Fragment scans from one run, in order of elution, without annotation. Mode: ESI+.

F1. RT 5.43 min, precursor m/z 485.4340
strong (>30%): 149.0222 391.2843
medium (5-30%): 59.0633 167.0351 279.1592 478.3873

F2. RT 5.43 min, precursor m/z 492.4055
strong (>30%): 149.0233 391.2835
medium (5-30%): 102.1265 167.0324 279.1534 419.2221 478.3690 478.3943 485.3052 485.3457 485.4250
weak (<5%): 279.1667 363.1668

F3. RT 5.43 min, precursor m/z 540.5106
strong (>30%): 59.0623 149.0222 391.2809
medium (5-30%): 167.0369 191.1073 209.0784 211.0871 271.1200 279.1595 307.1029 363.1749 419.2445 475.2928 475.3161 478.3175 478.3797 478.4015 485.3059 485.3712 485.4399 492.3458 492.4224 492.4621 523.4018
weak (<5%): 251.0396 478.2348 485.4069 485.4660

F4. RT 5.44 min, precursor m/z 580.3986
strong (>30%): 133.0632 149.0227 302.1489 391.2809 413.3068 478.3972 540.5097
medium (5-30%): 167.0371 191.1059 271.1169 279.1612 301.1432 307.1017 363.1693 429.2924 475.2955 485.2654 485.2929 485.3638 485.4261 492.3964 492.4143 492.4620 540.3740 540.4201 540.4560 540.5342 580.3970

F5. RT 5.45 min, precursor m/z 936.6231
strong (>30%): 878.5682 936.6222
medium (5-30%): 184.0730 900.5540
weak (<5%): 717.4873 841.4777

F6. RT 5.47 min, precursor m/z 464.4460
strong (>30%): 139.1134 149.0272 156.1380 203.1254 289.1719 412.3027 412.3748 429.3694 447.3439 464.4470
medium (5-30%): 57.0730 85.1023 149.1000 165.0950 171.1355 233.1674 264.2603 264.2784 315.2608 395.2538 395.2715 395.3881 410.3082 412.2789 412.3868 427.2758 427.2925 427.3194

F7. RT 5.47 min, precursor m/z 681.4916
strong (>30%): 219.1723 264.2672 464.4431
medium (5-30%): 156.1348 165.0883 203.1217 203.1354 252.2726 282.2694 395.2562 409.4038 410.4054 412.3752 427.3870 429.3669 434.4439 446.4355 447.3641 464.4005 482.3002 482.3452 482.4075 482.4638 509.1622 621.2939 621.3159 681.4827 681.4998

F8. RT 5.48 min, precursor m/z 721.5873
strong (>30%): 184.0734 721.5789
medium (5-30%): 219.1743 264.2672 464.4496 621.2988 681.3755
weak (<5%): 165.0841 203.1333 282.2846 395.2539 412.2925 427.3786 429.3629 429.4118 446.4248 447.3382 482.2661 482.3225 482.3870 664.5004 681.4789

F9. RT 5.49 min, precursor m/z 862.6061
strong (>30%): 675.5323 730.5355 754.5339 804.5512 860.5378
medium (5-30%): 184.0734 575.4986 677.5375 764.5371 862.5992
weak (<5%): 623.4965 721.5846 843.4476

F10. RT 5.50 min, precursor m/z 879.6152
strong (>30%): 184.0719 185.0741
medium (5-30%): 124.9992 184.8556 569.3419 876.7681
weak (<5%): 184.9609 550.3239 551.3309 568.3384

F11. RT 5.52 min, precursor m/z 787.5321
strong (>30%): 646.4902
medium (5-30%): 355.0686 371.1003 602.5224 645.4880 776.2289 776.5281
weak (<5%): 429.0881 445.1174

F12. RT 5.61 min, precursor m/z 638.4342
strong (>30%): 439.2027 495.2641 551.3265 609.3795 621.3102
medium (5-30%): 88.1117 327.0771 383.1412 509.1860 565.2489 638.4315
weak (<5%): 279.1163 335.1792 453.1230 568.3677

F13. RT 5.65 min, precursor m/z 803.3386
strong (>30%): 219.1739 220.1772 786.5328
medium (5-30%): 221.1800 730.4695 780.5557

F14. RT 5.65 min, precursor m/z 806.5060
strong (>30%): 184.0729 219.1748 220.1782 803.5590
medium (5-30%): 185.0759 221.1811 370.1727 588.3414 786.5265
weak (<5%): 203.1433

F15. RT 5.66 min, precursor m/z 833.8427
strong (>30%): 184.0735 830.5720

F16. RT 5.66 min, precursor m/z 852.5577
strong (>30%): 830.5722 833.5787 852.5530
medium (5-30%): 184.0728 669.4825 793.4675

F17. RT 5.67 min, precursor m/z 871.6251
strong (>30%): 717.4868 858.5076
medium (5-30%): 815.4654 852.5533 871.6246
weak (<5%): 695.5025 830.5759

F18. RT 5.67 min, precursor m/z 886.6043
strong (>30%): 701.5485 717.4805 858.5059 872.5848
medium (5-30%): 184.0747 815.4661 852.5493 871.6269

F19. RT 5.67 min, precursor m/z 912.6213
strong (>30%): 701.5492 727.5530 854.5657 858.5052 872.5854 886.5586
medium (5-30%): 184.0738 717.4894 815.4694 871.6331
weak (<5%): 852.5744

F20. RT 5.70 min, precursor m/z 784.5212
strong (>30%): 184.0731 219.1739 717.5844 718.5911
medium (5-30%): 599.5042 700.5864 718.5137
weak (<5%): 185.0756

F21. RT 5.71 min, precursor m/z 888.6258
strong (>30%): 792.5530 830.5669
medium (5-30%): 184.0728 888.6127
weak (<5%): 703.5615 718.5848

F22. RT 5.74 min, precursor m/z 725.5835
strong (>30%): 542.4905 666.4830
weak (<5%): 184.0733

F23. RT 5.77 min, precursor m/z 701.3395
strong (>30%): 184.0720
medium (5-30%): 59.0596 119.0845 133.0958 142.0818 531.4053 550.4091 660.3035

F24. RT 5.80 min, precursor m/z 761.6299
strong (>30%): 184.0728 703.5746
medium (5-30%): 744.5524
weak (<5%): 706.5372

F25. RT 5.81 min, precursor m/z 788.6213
strong (>30%): 647.5022
medium (5-30%): 577.5214

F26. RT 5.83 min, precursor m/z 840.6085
strong (>30%): 699.5259
medium (5-30%): 653.5405 655.5480 671.5049 697.5178 698.5219 782.5709 812.5276
weak (<5%): 627.5323 654.5463

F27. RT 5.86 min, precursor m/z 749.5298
strong (>30%): 184.0728 577.5182 730.5902
medium (5-30%): 185.0769

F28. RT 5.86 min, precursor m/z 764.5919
strong (>30%): 706.5368
medium (5-30%): 184.0733 577.5197 730.5923 764.5844
weak (<5%): 623.4989

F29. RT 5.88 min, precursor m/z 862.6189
strong (>30%): 856.5875
medium (5-30%): 184.0726 677.5483

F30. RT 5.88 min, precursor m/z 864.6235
strong (>30%): 677.5511 806.5667 856.5856 862.5582
medium (5-30%): 184.0727 651.5377 679.5555 861.5395
weak (<5%): 721.5305 844.6152

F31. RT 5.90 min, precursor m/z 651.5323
strong (>30%): 627.5345 651.5327
medium (5-30%): 341.3040 558.4335

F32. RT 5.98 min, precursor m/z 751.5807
strong (>30%): 301.1423 751.5779
medium (5-30%): 579.3072
weak (<5%): 301.0743 568.4849 692.5060

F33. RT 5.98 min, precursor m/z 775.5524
strong (>30%): 301.1418 603.5376 751.5673
medium (5-30%): 568.5040 579.2902 692.4844 692.5166 751.5204
weak (<5%): 579.3318 579.3624 579.5441 751.4901

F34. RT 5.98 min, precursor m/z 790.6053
strong (>30%): 732.5543
medium (5-30%): 184.0734 301.1411 369.3516 603.5369 649.5228 751.5684 790.6019
weak (<5%): 404.3880 605.5413

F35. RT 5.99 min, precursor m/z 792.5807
strong (>30%): 603.5334 732.5536
medium (5-30%): 184.0728 369.3499 649.5143 734.5567 775.5481 790.6013 792.5720
weak (<5%): 605.5408

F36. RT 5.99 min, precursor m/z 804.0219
strong (>30%): 603.5339 732.5499
medium (5-30%): 184.0740 734.5642 775.5439 790.5994 792.5741
weak (<5%): 369.3510

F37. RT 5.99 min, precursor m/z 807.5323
strong (>30%): 184.0724 185.0743
medium (5-30%): 124.9995 184.8562 805.0004
weak (<5%): 86.0972 184.9618 496.3392 497.3419 551.3280 603.5380 624.5049 732.5582

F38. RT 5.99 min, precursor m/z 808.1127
strong (>30%): 184.0729
medium (5-30%): 185.0755
weak (<5%): 124.9997 186.0771

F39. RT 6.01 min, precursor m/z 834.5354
strong (>30%): 822.5989
medium (5-30%): 184.0724 627.5284 649.5209 675.5262 816.5516
weak (<5%): 807.5713 808.5833

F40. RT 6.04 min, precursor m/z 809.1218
strong (>30%): 184.0733
medium (5-30%): 185.0762 186.0776 806.5711
weak (<5%): 124.9997

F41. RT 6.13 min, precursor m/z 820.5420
strong (>30%): 184.0728 782.5709 820.5471
medium (5-30%): 385.2721
weak (<5%): 124.9997 496.3427 761.4603

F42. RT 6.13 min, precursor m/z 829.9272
strong (>30%): 782.5707 820.5463
medium (5-30%): 184.0722 385.2755 761.4498
weak (<5%): 338.3057

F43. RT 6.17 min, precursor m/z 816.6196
strong (>30%): 758.5687
medium (5-30%): 184.0723 631.5552 745.4732 804.5530 816.6180
weak (<5%): 621.4832

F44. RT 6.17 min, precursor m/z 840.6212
strong (>30%): 699.5351 758.5706 782.5691
medium (5-30%): 184.0727 655.5568 816.6119

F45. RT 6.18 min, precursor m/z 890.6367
strong (>30%): 782.5698 832.5854 854.5661
medium (5-30%): 184.0732 671.5012 699.5351 795.4919 840.5602 890.6352

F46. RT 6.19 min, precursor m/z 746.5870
strong (>30%): 184.0736 721.5594
medium (5-30%): 690.5459
weak (<5%): 185.0769

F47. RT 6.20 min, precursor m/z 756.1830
strong (>30%): 721.5576 746.5613
medium (5-30%): 184.0726 746.5261
weak (<5%): 383.2606 690.5299

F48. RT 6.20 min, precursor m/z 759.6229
strong (>30%): 184.0732 185.0758
medium (5-30%): 125.0002 721.5638 757.1564
weak (<5%): 746.5668

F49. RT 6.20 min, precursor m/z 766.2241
strong (>30%): 624.5078 625.5093
medium (5-30%): 623.5056 759.5765
weak (<5%): 184.0735

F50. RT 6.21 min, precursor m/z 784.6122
strong (>30%): 184.0733 780.5552
medium (5-30%): 185.0763 186.0777 597.4887 625.5115 721.4794 772.5248 782.0782
weak (<5%): 651.5347

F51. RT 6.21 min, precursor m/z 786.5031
strong (>30%): 784.5828 786.5114
medium (5-30%): 184.0733 645.4857 743.4604
weak (<5%): 164.0082 185.0761 186.0776 623.4996

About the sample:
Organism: Mus musculus
Run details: time: 1 year old; genotype: Abca1/Abcg1 double knockout, rod specific; material: retinal tissue
Data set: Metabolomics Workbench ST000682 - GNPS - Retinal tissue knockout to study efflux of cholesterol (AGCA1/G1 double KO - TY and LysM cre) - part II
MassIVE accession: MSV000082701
